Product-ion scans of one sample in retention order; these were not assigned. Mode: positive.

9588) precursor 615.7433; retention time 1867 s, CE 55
604.9979 Th / 100, 216.7756 Th / 88, 75.8280 Th / 77, 251.0526 Th / 75, 51.3022 Th / 72,
126.4945 Th / 71

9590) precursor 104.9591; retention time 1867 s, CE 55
100.5921 Th / 100, 67.9701 Th / 83, 59.3579 Th / 77

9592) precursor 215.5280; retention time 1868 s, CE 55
207.3100 Th / 100, 117.3125 Th / 84, 56.3378 Th / 67

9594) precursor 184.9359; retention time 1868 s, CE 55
173.6567 Th / 100, 55.9124 Th / 92, 149.4952 Th / 84, 112.4312 Th / 82, 116.4746 Th / 79,
109.7695 Th / 78, 116.5260 Th / 78, 109.8675 Th / 78

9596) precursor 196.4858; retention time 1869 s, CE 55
100.0763 Th / 100, 74.6544 Th / 87, 66.4218 Th / 86, 131.4522 Th / 85, 85.7231 Th / 81,
82.2312 Th / 81, 64.9421 Th / 74

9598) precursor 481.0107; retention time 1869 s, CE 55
104.9943 Th / 100, 104.9866 Th / 98, 160.0422 Th / 96, 221.9570 Th / 95, 158.0302 Th / 89,
168.7900 Th / 89, 186.8937 Th / 88

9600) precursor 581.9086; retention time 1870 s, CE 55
98.7120 Th / 100, 241.9385 Th / 93, 296.6691 Th / 90, 144.1618 Th / 83, 108.1065 Th / 78,
62.2923 Th / 72, 52.5704 Th / 69

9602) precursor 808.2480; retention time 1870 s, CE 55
713.5588 Th / 100, 733.2487 Th / 99, 246.8364 Th / 98, 65.0857 Th / 91, 506.9962 Th / 86,
132.9366 Th / 85, 287.7768 Th / 84

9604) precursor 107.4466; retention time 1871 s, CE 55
98.4870 Th / 100, 94.5960 Th / 92, 89.8204 Th / 88, 51.9331 Th / 82

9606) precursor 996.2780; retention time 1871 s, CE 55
969.8200 Th / 100, 664.9209 Th / 99, 109.8450 Th / 98, 217.0102 Th / 92, 242.2502 Th / 92,
402.7625 Th / 92, 461.8906 Th / 88, 90.1227 Th / 81

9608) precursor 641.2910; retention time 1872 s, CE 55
105.7288 Th / 100, 79.3007 Th / 84, 67.3649 Th / 82, 114.7885 Th / 80, 496.7372 Th / 79,
78.9749 Th / 78, 80.3694 Th / 78, 65.2398 Th / 77, 84.0861 Th / 70

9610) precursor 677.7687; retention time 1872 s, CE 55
82.9304 Th / 100, 123.0528 Th / 96, 96.7555 Th / 90, 91.6182 Th / 89, 104.1501 Th / 85,
52.1351 Th / 82

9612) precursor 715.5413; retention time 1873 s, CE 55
567.5458 Th / 100, 124.8329 Th / 91, 78.0923 Th / 89, 525.6438 Th / 84, 125.9621 Th / 82,
160.8585 Th / 80

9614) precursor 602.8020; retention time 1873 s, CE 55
224.9851 Th / 100, 124.9543 Th / 99, 141.3090 Th / 98, 291.7818 Th / 98, 84.8609 Th / 95,
93.2459 Th / 95, 121.6293 Th / 88, 67.1048 Th / 86, 54.1639 Th / 84, 53.2382 Th / 81

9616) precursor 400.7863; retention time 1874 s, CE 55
204.7659 Th / 100, 163.2243 Th / 100, 169.6104 Th / 99, 282.4293 Th / 97, 63.4955 Th / 92,
149.7539 Th / 89, 52.3280 Th / 87, 74.6775 Th / 81, 51.2868 Th / 70

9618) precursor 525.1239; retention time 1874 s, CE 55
120.8487 Th / 100, 333.7257 Th / 99, 272.8728 Th / 98, 137.0345 Th / 91, 83.9680 Th / 91

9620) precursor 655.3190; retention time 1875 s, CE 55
328.3628 Th / 100, 185.6671 Th / 92, 62.5438 Th / 91, 72.3023 Th / 90, 147.2373 Th / 86,
78.5418 Th / 81, 78.9339 Th / 80, 87.6894 Th / 79, 68.8887 Th / 77, 53.6912 Th / 75

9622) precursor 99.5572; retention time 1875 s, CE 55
83.5437 Th / 100, 59.3056 Th / 92, 80.1859 Th / 86, 53.8854 Th / 85, 60.9815 Th / 81

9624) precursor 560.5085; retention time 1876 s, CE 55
521.4846 Th / 100, 101.0839 Th / 96, 521.7870 Th / 95, 93.9052 Th / 88, 356.0892 Th / 85,
50.0377 Th / 82

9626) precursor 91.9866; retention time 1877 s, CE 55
62.2541 Th / 100, 52.3621 Th / 96, 68.2005 Th / 96

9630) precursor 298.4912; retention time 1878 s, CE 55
159.2967 Th / 100, 102.9732 Th / 100, 100.6976 Th / 83, 192.2384 Th / 82, 51.1092 Th / 76,
65.1041 Th / 72, 50.5312 Th / 70

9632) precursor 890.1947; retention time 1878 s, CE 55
574.9175 Th / 100, 110.8748 Th / 86, 390.2141 Th / 85, 66.0654 Th / 80, 108.0605 Th / 76

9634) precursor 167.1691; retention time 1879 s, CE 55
129.5563 Th / 100, 139.1151 Th / 87, 54.0797 Th / 73, 78.0992 Th / 73

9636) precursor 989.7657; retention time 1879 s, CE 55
909.2150 Th / 100, 290.1703 Th / 93, 262.0001 Th / 92, 73.1077 Th / 91, 125.0001 Th / 91

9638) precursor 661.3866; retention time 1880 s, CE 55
401.9695 Th / 100, 615.4135 Th / 98, 213.1272 Th / 93, 401.9058 Th / 86, 305.8269 Th / 86

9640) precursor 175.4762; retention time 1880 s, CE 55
146.6372 Th / 100, 55.3747 Th / 96, 149.8645 Th / 95, 76.9371 Th / 90

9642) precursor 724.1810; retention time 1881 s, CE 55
565.3010 Th / 100, 297.1534 Th / 84, 68.8795 Th / 81, 59.0637 Th / 71

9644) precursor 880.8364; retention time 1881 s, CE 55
779.6522 Th / 100, 198.1737 Th / 91, 262.7211 Th / 88, 399.7159 Th / 88, 210.0676 Th / 81,
71.0144 Th / 71

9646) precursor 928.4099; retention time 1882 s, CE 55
221.3885 Th / 100, 130.1254 Th / 96, 340.4351 Th / 94, 68.7235 Th / 92, 324.9902 Th / 90,
108.5118 Th / 90, 199.0043 Th / 82, 93.3158 Th / 75

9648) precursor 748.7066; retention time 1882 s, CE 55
92.0596 Th / 100, 707.2930 Th / 98, 738.5424 Th / 96, 746.3552 Th / 92, 433.4881 Th / 84,
57.0865 Th / 66

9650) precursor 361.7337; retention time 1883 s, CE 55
96.5573 Th / 100, 316.9370 Th / 99, 136.9964 Th / 86, 75.1666 Th / 84, 59.8085 Th / 79,
77.5703 Th / 74, 67.3233 Th / 72

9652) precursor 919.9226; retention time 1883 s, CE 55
385.7017 Th / 100, 541.8073 Th / 88, 194.8204 Th / 84, 445.5298 Th / 82, 91.9869 Th / 80,
147.0071 Th / 73, 69.0665 Th / 68

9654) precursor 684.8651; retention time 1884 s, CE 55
442.3102 Th / 100, 471.3256 Th / 100, 274.7459 Th / 95, 313.1530 Th / 94, 203.9171 Th / 92,
309.0128 Th / 89, 126.8909 Th / 86

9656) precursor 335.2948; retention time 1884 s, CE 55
149.6869 Th / 100, 153.1198 Th / 99, 218.3142 Th / 98, 287.2757 Th / 93, 79.2412 Th / 82,
103.9337 Th / 78, 64.1439 Th / 74

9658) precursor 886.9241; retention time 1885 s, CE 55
273.9898 Th / 100, 103.0469 Th / 97, 154.2841 Th / 97, 89.7783 Th / 96, 190.7948 Th / 95

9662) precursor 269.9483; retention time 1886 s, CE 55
120.6849 Th / 100, 88.0192 Th / 69, 129.2602 Th / 66, 74.0895 Th / 65, 71.9574 Th / 63,
73.1532 Th / 59, 55.3008 Th / 55

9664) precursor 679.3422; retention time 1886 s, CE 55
515.3600 Th / 100, 239.2395 Th / 89, 79.2824 Th / 87, 89.3938 Th / 87, 75.8002 Th / 82

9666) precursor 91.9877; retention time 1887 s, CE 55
61.8913 Th / 100, 67.1413 Th / 100, 57.8863 Th / 99, 69.5304 Th / 93

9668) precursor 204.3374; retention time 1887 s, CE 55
143.4611 Th / 100, 195.9285 Th / 91, 121.7493 Th / 87, 198.4583 Th / 83, 101.5436 Th / 79,
155.5925 Th / 79, 167.8908 Th / 79, 97.7725 Th / 77, 52.3349 Th / 74, 53.2164 Th / 74

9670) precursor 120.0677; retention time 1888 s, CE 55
88.5554 Th / 100, 67.4271 Th / 78, 112.3491 Th / 74, 56.8686 Th / 63

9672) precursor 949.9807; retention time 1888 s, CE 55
491.6335 Th / 100, 104.1612 Th / 87, 132.7579 Th / 85, 99.2066 Th / 83, 259.0840 Th / 82,
296.3927 Th / 82, 68.6280 Th / 77, 73.1336 Th / 77, 128.8984 Th / 76, 198.2828 Th / 74

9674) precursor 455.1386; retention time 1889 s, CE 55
161.1684 Th / 100, 435.9083 Th / 96, 168.1661 Th / 93, 202.1828 Th / 89, 389.4471 Th / 89,
202.2012 Th / 87, 373.1191 Th / 86, 64.0115 Th / 82

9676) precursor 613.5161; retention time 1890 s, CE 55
301.5468 Th / 100, 75.6071 Th / 94, 293.7151 Th / 91, 127.8249 Th / 85, 73.3876 Th / 80,
142.1712 Th / 79

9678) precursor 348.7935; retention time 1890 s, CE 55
216.8850 Th / 100, 214.7591 Th / 94, 155.1898 Th / 85, 56.0513 Th / 80

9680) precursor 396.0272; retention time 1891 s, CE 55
93.1303 Th / 100, 232.1068 Th / 94, 101.9546 Th / 92, 79.9574 Th / 74

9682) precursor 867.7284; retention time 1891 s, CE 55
535.7434 Th / 100, 432.0964 Th / 88, 474.9360 Th / 87, 443.8317 Th / 87, 73.0062 Th / 81

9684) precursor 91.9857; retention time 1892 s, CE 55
74.9401 Th / 100, 86.9670 Th / 96, 58.8062 Th / 86, 65.7511 Th / 79

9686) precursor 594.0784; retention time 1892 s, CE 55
243.0006 Th / 100, 284.0111 Th / 91, 429.0412 Th / 91, 168.9850 Th / 89, 255.9876 Th / 87

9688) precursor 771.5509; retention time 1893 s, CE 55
184.3761 Th / 100, 601.8914 Th / 94, 322.1540 Th / 85, 84.3083 Th / 85, 113.6604 Th / 82,
87.3812 Th / 80, 238.4058 Th / 78, 77.8681 Th / 76, 135.7489 Th / 75, 62.2136 Th / 73

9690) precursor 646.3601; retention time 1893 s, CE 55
334.2001 Th / 100, 119.7136 Th / 74, 62.5749 Th / 70, 94.3650 Th / 65, 67.8203 Th / 64,
71.1184 Th / 63, 247.8017 Th / 62, 82.4465 Th / 59, 66.9050 Th / 59

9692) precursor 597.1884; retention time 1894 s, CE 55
350.9424 Th / 100, 193.0215 Th / 93, 109.1324 Th / 88, 342.7051 Th / 82

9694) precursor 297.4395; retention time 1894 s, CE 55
240.7525 Th / 100, 114.7489 Th / 89, 282.5468 Th / 88, 51.8162 Th / 87, 75.2902 Th / 87,
80.8462 Th / 85, 61.8898 Th / 84, 65.1585 Th / 83, 64.6300 Th / 82, 167.2363 Th / 78

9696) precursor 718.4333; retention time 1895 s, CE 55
594.0015 Th / 100, 508.3634 Th / 87, 104.9634 Th / 86, 126.0534 Th / 86, 96.0854 Th / 85,
182.1165 Th / 82, 82.0017 Th / 75, 82.1089 Th / 74, 84.8689 Th / 69

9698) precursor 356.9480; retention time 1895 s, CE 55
150.5575 Th / 100, 88.3182 Th / 89, 52.8894 Th / 87, 85.4759 Th / 86, 69.5573 Th / 85,
76.0268 Th / 84, 50.9998 Th / 83, 68.4940 Th / 82, 60.2151 Th / 79, 59.8172 Th / 77

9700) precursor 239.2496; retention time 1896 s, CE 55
128.3473 Th / 100, 94.7592 Th / 94, 104.8186 Th / 92, 213.1366 Th / 87, 57.0162 Th / 87,
75.6243 Th / 84, 71.7035 Th / 73, 76.0765 Th / 71

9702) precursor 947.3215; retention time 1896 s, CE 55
342.0591 Th / 100, 516.9000 Th / 95, 308.6939 Th / 85, 782.6638 Th / 80, 432.4288 Th / 77,
173.9822 Th / 76, 286.2641 Th / 71

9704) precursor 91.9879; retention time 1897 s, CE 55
80.5051 Th / 100, 74.4009 Th / 96, 64.3305 Th / 86, 64.3263 Th / 78, 54.1259 Th / 75,
71.5248 Th / 75, 52.6192 Th / 73, 59.9624 Th / 65

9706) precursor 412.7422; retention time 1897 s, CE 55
112.1408 Th / 100, 331.9544 Th / 98, 103.0492 Th / 93, 201.1687 Th / 89, 54.9315 Th / 87

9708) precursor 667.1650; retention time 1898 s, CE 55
200.7704 Th / 100, 419.4356 Th / 88, 377.2060 Th / 88, 405.1353 Th / 78, 215.8344 Th / 77,
213.1971 Th / 76, 353.0174 Th / 75, 215.8566 Th / 73

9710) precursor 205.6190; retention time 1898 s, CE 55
119.4365 Th / 100, 94.2609 Th / 96, 73.2802 Th / 89, 143.1507 Th / 88, 51.2987 Th / 82,
73.5305 Th / 81, 144.2945 Th / 81, 60.7735 Th / 76, 68.7058 Th / 75, 57.7575 Th / 72

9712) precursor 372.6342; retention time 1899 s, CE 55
346.0229 Th / 100, 56.7090 Th / 94, 124.0032 Th / 91, 139.4919 Th / 91, 141.8890 Th / 90,
85.8157 Th / 90, 169.7528 Th / 85, 63.1892 Th / 83, 72.2262 Th / 73

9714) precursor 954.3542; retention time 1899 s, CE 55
951.4083 Th / 100, 225.8942 Th / 84, 129.0269 Th / 78, 86.0264 Th / 77, 83.1165 Th / 73

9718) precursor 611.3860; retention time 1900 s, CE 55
201.5982 Th / 100, 93.7713 Th / 86, 192.4959 Th / 83, 66.6601 Th / 71

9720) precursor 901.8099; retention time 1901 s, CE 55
600.2680 Th / 100, 209.8242 Th / 96, 594.1006 Th / 96, 175.9603 Th / 94, 399.2525 Th / 94

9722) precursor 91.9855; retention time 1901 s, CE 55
68.9456 Th / 100, 72.9417 Th / 99, 85.9433 Th / 97, 89.0467 Th / 95, 89.0166 Th / 94,
66.0479 Th / 92, 87.0329 Th / 91, 63.0878 Th / 90, 78.0117 Th / 87, 62.9939 Th / 83

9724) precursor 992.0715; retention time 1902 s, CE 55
401.8112 Th / 100, 73.7710 Th / 82, 566.9290 Th / 81, 196.4032 Th / 80, 104.0249 Th / 69,
75.8449 Th / 67

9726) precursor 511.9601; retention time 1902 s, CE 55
389.7014 Th / 100, 317.6482 Th / 94, 350.7002 Th / 92, 88.7715 Th / 92, 79.2482 Th / 90,
53.1795 Th / 73

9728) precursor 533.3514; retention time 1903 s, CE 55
91.0581 Th / 100, 330.9118 Th / 95, 147.3933 Th / 95, 71.5037 Th / 92, 65.3783 Th / 89,
398.2869 Th / 88, 68.5032 Th / 86, 233.4400 Th / 83, 72.8231 Th / 82

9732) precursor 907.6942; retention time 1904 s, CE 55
314.0307 Th / 100, 183.9602 Th / 99, 80.0258 Th / 99, 273.7615 Th / 96

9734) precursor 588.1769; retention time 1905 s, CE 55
325.1526 Th / 100, 159.8534 Th / 96, 286.7986 Th / 92, 86.0006 Th / 82, 63.9590 Th / 78

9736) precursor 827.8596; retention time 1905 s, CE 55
158.7803 Th / 100, 522.7394 Th / 96, 310.8807 Th / 95, 471.4902 Th / 94, 114.7662 Th / 87

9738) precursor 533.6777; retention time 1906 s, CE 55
243.0241 Th / 100, 325.8740 Th / 95, 166.0680 Th / 95, 389.0945 Th / 95, 89.1223 Th / 92,
358.0877 Th / 90, 274.9590 Th / 88, 144.0127 Th / 87, 358.8004 Th / 78, 67.0090 Th / 73

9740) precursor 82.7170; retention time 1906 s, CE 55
57.9737 Th / 100, 61.2633 Th / 88

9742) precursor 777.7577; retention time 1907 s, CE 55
541.2115 Th / 100, 110.5514 Th / 81, 227.3640 Th / 78, 231.8468 Th / 77, 152.4734 Th / 76,
462.9551 Th / 73, 283.6030 Th / 72, 68.7715 Th / 67, 79.4478 Th / 67

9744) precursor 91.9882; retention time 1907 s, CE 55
55.4333 Th / 100, 75.7943 Th / 98, 83.6033 Th / 93, 54.1873 Th / 90, 50.6315 Th / 88

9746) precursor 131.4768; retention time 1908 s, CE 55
98.8612 Th / 100, 84.7947 Th / 98, 78.6857 Th / 97, 82.7144 Th / 85, 59.2760 Th / 79,
56.8024 Th / 78, 51.8668 Th / 75

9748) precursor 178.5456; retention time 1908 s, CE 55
136.7962 Th / 100, 116.9975 Th / 100, 61.5403 Th / 100, 85.8309 Th / 97, 175.7587 Th / 97,
57.3652 Th / 93, 51.5484 Th / 79

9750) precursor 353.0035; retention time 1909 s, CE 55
230.9938 Th / 100, 265.0720 Th / 81, 51.9794 Th / 80, 52.0148 Th / 77, 51.0137 Th / 70

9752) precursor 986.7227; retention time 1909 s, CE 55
85.1231 Th / 100, 81.1241 Th / 97, 157.1277 Th / 97, 424.7705 Th / 94, 75.5825 Th / 93,
99.1962 Th / 93, 69.3247 Th / 83

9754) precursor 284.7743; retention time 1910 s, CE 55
89.0687 Th / 100, 114.9574 Th / 94, 149.8159 Th / 80, 67.0146 Th / 72

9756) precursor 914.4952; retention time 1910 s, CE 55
654.0950 Th / 100, 341.4557 Th / 84, 216.1209 Th / 76, 91.7713 Th / 75, 229.8323 Th / 72

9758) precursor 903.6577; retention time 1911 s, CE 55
805.8967 Th / 100, 474.1425 Th / 78, 338.0708 Th / 73, 258.1891 Th / 68

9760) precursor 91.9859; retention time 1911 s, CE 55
57.9595 Th / 100, 56.9725 Th / 87, 51.1314 Th / 83, 73.2501 Th / 80, 70.8162 Th / 77

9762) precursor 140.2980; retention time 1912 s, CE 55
77.6155 Th / 100, 88.7808 Th / 97, 56.4239 Th / 92, 63.1558 Th / 91, 86.8682 Th / 88,
63.5694 Th / 81, 89.1729 Th / 81, 51.4782 Th / 75

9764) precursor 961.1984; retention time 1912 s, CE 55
567.5042 Th / 100, 888.9617 Th / 90, 684.9484 Th / 81, 642.4359 Th / 79, 338.3426 Th / 79,
112.1514 Th / 77, 204.2395 Th / 76, 222.0856 Th / 72

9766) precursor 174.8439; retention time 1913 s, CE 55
52.7480 Th / 100, 59.3102 Th / 89, 74.5705 Th / 80, 64.9578 Th / 78, 62.1257 Th / 78,
63.1045 Th / 73, 53.0392 Th / 65

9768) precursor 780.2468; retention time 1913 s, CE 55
666.9108 Th / 100, 350.6663 Th / 94, 265.4989 Th / 91, 195.8973 Th / 78, 246.4388 Th / 75,
116.1798 Th / 75, 223.5551 Th / 74, 64.8354 Th / 65

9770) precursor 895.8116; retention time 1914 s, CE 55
175.5016 Th / 100, 105.4075 Th / 97, 152.7710 Th / 89, 358.2268 Th / 87, 95.0566 Th / 83,
79.0612 Th / 81, 71.6228 Th / 72

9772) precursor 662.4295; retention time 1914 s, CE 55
215.5773 Th / 100, 404.7319 Th / 95, 159.1866 Th / 86, 231.1400 Th / 79, 132.6669 Th / 75

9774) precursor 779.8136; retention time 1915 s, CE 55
612.0566 Th / 100, 140.7760 Th / 88, 242.5091 Th / 85, 119.9395 Th / 82, 66.6372 Th / 77,
77.1773 Th / 75, 124.7202 Th / 75, 147.7060 Th / 71

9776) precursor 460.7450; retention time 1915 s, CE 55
234.3767 Th / 100, 80.4264 Th / 92, 86.4093 Th / 88, 73.4659 Th / 88, 50.6035 Th / 77,
50.7356 Th / 74

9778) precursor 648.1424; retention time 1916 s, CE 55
635.1594 Th / 100, 228.7012 Th / 90, 52.6133 Th / 85, 631.1581 Th / 84, 84.4077 Th / 77,
75.3071 Th / 63

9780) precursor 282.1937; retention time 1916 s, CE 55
232.6061 Th / 100, 60.3650 Th / 100, 232.2695 Th / 95, 220.3002 Th / 83, 178.5058 Th / 82,
53.5273 Th / 79, 79.2628 Th / 73, 50.3423 Th / 72, 55.0221 Th / 69

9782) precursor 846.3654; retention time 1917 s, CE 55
737.6934 Th / 100, 116.0394 Th / 96, 487.2784 Th / 95, 481.7043 Th / 91, 545.2919 Th / 89,
145.8354 Th / 84, 89.0966 Th / 77, 72.9950 Th / 74, 62.0849 Th / 73

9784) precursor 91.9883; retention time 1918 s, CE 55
84.6313 Th / 100, 77.9343 Th / 100, 50.3115 Th / 91, 57.8203 Th / 90

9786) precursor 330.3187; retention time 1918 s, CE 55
297.4446 Th / 100, 122.4020 Th / 90, 171.4439 Th / 89, 270.3570 Th / 89, 233.8970 Th / 89,
181.3197 Th / 87, 105.7830 Th / 86, 129.7883 Th / 86, 176.5787 Th / 84, 166.2318 Th / 80

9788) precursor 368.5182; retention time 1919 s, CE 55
167.6530 Th / 100, 117.8655 Th / 81, 76.1665 Th / 80, 53.3379 Th / 76, 61.2458 Th / 74,
102.5863 Th / 73, 72.1031 Th / 70, 54.0312 Th / 67

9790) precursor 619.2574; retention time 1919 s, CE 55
524.6727 Th / 100, 178.8062 Th / 100, 112.0798 Th / 94, 93.1193 Th / 90

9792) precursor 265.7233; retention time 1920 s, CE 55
163.9336 Th / 100, 139.7052 Th / 98, 126.0481 Th / 85, 133.3533 Th / 79, 51.4582 Th / 74

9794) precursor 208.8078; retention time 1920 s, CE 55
182.7950 Th / 100, 189.7838 Th / 98, 189.0865 Th / 94, 79.9055 Th / 89, 197.0254 Th / 86,
192.9835 Th / 84, 154.0878 Th / 82

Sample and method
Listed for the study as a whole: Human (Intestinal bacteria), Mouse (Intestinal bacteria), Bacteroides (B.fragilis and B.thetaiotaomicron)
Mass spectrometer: Thermo Q-Exactive HF
Method: Fmoc-derivatization-LC-HRMS
Time: 24 h
Treatment: 13C-labelled inulin tracer
Material: culture medium supernatant
Study: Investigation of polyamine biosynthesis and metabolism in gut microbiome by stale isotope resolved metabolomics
